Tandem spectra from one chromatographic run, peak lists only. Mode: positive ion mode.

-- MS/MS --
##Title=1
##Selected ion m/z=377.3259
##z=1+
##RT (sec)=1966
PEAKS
Peak: 69.949, Intensity: 31
Peak: 70.944, Intensity: 45
Peak: 80.941, Intensity: 21
Peak: 84.991, Intensity: 49
Peak: 87.990, Intensity: 100
Peak: 88.918, Intensity: 95
Peak: 129.027, Intensity: 20
Peak: 133.072, Intensity: 22
Peak: 148.956, Intensity: 38
Peak: 230.090, Intensity: 27
Peak: 285.163, Intensity: 28
Peak: 313.237, Intensity: 27
Peak: 345.146, Intensity: 45
Peak: 359.022, Intensity: 27

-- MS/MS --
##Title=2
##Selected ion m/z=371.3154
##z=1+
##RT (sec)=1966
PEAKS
Peak: 70.987, Intensity: 19
Peak: 101.033, Intensity: 72
Peak: 110.940, Intensity: 100
Peak: 123.001, Intensity: 31
Peak: 128.989, Intensity: 83
Peak: 146.970, Intensity: 58
Peak: 161.045, Intensity: 14
Peak: 223.159, Intensity: 15
Peak: 251.083, Intensity: 19
Peak: 268.182, Intensity: 52
Peak: 279.130, Intensity: 19
Peak: 293.156, Intensity: 21
Peak: 339.102, Intensity: 20
Peak: 353.202, Intensity: 21

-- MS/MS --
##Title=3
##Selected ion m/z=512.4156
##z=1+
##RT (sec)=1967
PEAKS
Peak: 57.080, Intensity: 36
Peak: 70.996, Intensity: 37
Peak: 85.071, Intensity: 26
Peak: 88.914, Intensity: 100
Peak: 133.037, Intensity: 98
Peak: 176.985, Intensity: 31
Peak: 198.961, Intensity: 25
Peak: 213.171, Intensity: 58
Peak: 214.192, Intensity: 17
Peak: 231.055, Intensity: 21
Peak: 283.032, Intensity: 17
Peak: 347.226, Intensity: 17
Peak: 373.072, Intensity: 17
Peak: 432.339, Intensity: 36

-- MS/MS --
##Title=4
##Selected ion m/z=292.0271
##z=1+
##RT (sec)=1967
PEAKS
Peak: 159.992, Intensity: 3
Peak: 172.090, Intensity: 1
Peak: 178.990, Intensity: 1
Peak: 252.006, Intensity: 3
Peak: 271.953, Intensity: 34
Peak: 284.077, Intensity: 1
Peak: 289.995, Intensity: 100

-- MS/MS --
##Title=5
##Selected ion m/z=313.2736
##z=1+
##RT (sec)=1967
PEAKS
Peak: 66.994, Intensity: 5
Peak: 68.906, Intensity: 8
Peak: 71.024, Intensity: 7
Peak: 81.077, Intensity: 12
Peak: 83.016, Intensity: 9
Peak: 84.986, Intensity: 7
Peak: 90.992, Intensity: 100
Peak: 95.126, Intensity: 14
Peak: 96.947, Intensity: 10
Peak: 109.113, Intensity: 13
Peak: 121.071, Intensity: 6
Peak: 137.090, Intensity: 5
Peak: 148.962, Intensity: 65
Peak: 151.071, Intensity: 5

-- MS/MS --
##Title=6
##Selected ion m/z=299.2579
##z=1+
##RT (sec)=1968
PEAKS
Peak: 56.919, Intensity: 54
Peak: 80.971, Intensity: 53
Peak: 82.957, Intensity: 78
Peak: 95.032, Intensity: 100
Peak: 97.126, Intensity: 69
Peak: 107.019, Intensity: 40
Peak: 109.052, Intensity: 64
Peak: 111.117, Intensity: 40
Peak: 123.074, Intensity: 68
Peak: 135.097, Intensity: 48
Peak: 147.105, Intensity: 54
Peak: 193.097, Intensity: 47
Peak: 194.090, Intensity: 56
Peak: 268.307, Intensity: 94

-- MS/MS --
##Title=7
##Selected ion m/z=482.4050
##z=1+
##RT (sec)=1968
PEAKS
Peak: 70.972, Intensity: 20
Peak: 85.008, Intensity: 31
Peak: 88.976, Intensity: 100
Peak: 132.961, Intensity: 90
Peak: 169.013, Intensity: 16
Peak: 177.067, Intensity: 14
Peak: 183.099, Intensity: 12
Peak: 211.077, Intensity: 18
Peak: 227.177, Intensity: 22
Peak: 266.971, Intensity: 10
Peak: 283.102, Intensity: 9
Peak: 285.191, Intensity: 27
Peak: 369.076, Intensity: 10
Peak: 401.005, Intensity: 14

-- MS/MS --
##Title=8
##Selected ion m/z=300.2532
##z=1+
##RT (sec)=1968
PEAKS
Peak: 56.897, Intensity: 100
Peak: 68.959, Intensity: 51
Peak: 70.886, Intensity: 65
Peak: 81.016, Intensity: 24
Peak: 82.958, Intensity: 40
Peak: 85.033, Intensity: 53
Peak: 95.123, Intensity: 26
Peak: 97.052, Intensity: 41
Peak: 109.116, Intensity: 22
Peak: 121.047, Intensity: 35
Peak: 135.057, Intensity: 21
Peak: 149.019, Intensity: 33
Peak: 210.209, Intensity: 45
Peak: 247.209, Intensity: 27

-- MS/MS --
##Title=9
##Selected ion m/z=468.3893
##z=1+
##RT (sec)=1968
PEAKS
Peak: 56.899, Intensity: 32
Peak: 70.991, Intensity: 27
Peak: 85.050, Intensity: 32
Peak: 89.008, Intensity: 84
Peak: 97.021, Intensity: 16
Peak: 103.039, Intensity: 19
Peak: 133.021, Intensity: 100
Peak: 169.087, Intensity: 15
Peak: 177.180, Intensity: 30
Peak: 197.016, Intensity: 14
Peak: 271.148, Intensity: 78
Peak: 283.077, Intensity: 17
Peak: 433.152, Intensity: 14
Peak: 436.148, Intensity: 24

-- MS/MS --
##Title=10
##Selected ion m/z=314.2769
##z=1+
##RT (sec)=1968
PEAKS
Peak: 56.899, Intensity: 28
Peak: 68.954, Intensity: 12
Peak: 71.031, Intensity: 21
Peak: 81.035, Intensity: 17
Peak: 82.940, Intensity: 16
Peak: 84.925, Intensity: 21
Peak: 90.902, Intensity: 100
Peak: 92.011, Intensity: 41
Peak: 95.004, Intensity: 16
Peak: 109.073, Intensity: 23
Peak: 139.025, Intensity: 13
Peak: 148.914, Intensity: 57
Peak: 149.869, Intensity: 42
Peak: 282.090, Intensity: 18

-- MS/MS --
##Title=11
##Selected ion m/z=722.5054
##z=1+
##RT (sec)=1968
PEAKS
Peak: 85.040, Intensity: 26
Peak: 89.028, Intensity: 25
Peak: 120.989, Intensity: 16
Peak: 133.118, Intensity: 53
Peak: 142.992, Intensity: 17
Peak: 146.905, Intensity: 37
Peak: 175.100, Intensity: 23
Peak: 247.200, Intensity: 100
Peak: 273.006, Intensity: 16
Peak: 282.285, Intensity: 16
Peak: 291.120, Intensity: 65
Peak: 309.285, Intensity: 17
Peak: 345.863, Intensity: 16
Peak: 419.266, Intensity: 18

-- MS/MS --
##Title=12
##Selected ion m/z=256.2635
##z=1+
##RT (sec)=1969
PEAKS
Peak: 56.932, Intensity: 40
Peak: 71.023, Intensity: 47
Peak: 87.946, Intensity: 88
Peak: 101.984, Intensity: 100
Peak: 107.140, Intensity: 32
Peak: 108.956, Intensity: 33
Peak: 125.991, Intensity: 30
Peak: 182.015, Intensity: 34
Peak: 195.838, Intensity: 61
Peak: 210.173, Intensity: 44
Peak: 213.925, Intensity: 31
Peak: 223.991, Intensity: 48
Peak: 226.120, Intensity: 36
Peak: 228.054, Intensity: 55

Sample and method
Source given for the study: grassland soil
Instrument: Orbitrap Fusion
Preparation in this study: Soil extracted with water; analysed by LC-MS on an Orbitrap Fusion.
Study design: Water extract of grassland soil from a prairie biological station was analysed by LC-MS as a tutorial dataset.
Sample: method: Orbitrap Fusion; material: soil; extract: water; setting: prairie grassland
Project: Konza Prairie soil LCMS analysis
Keywords: soil, metals, grassland
Accession: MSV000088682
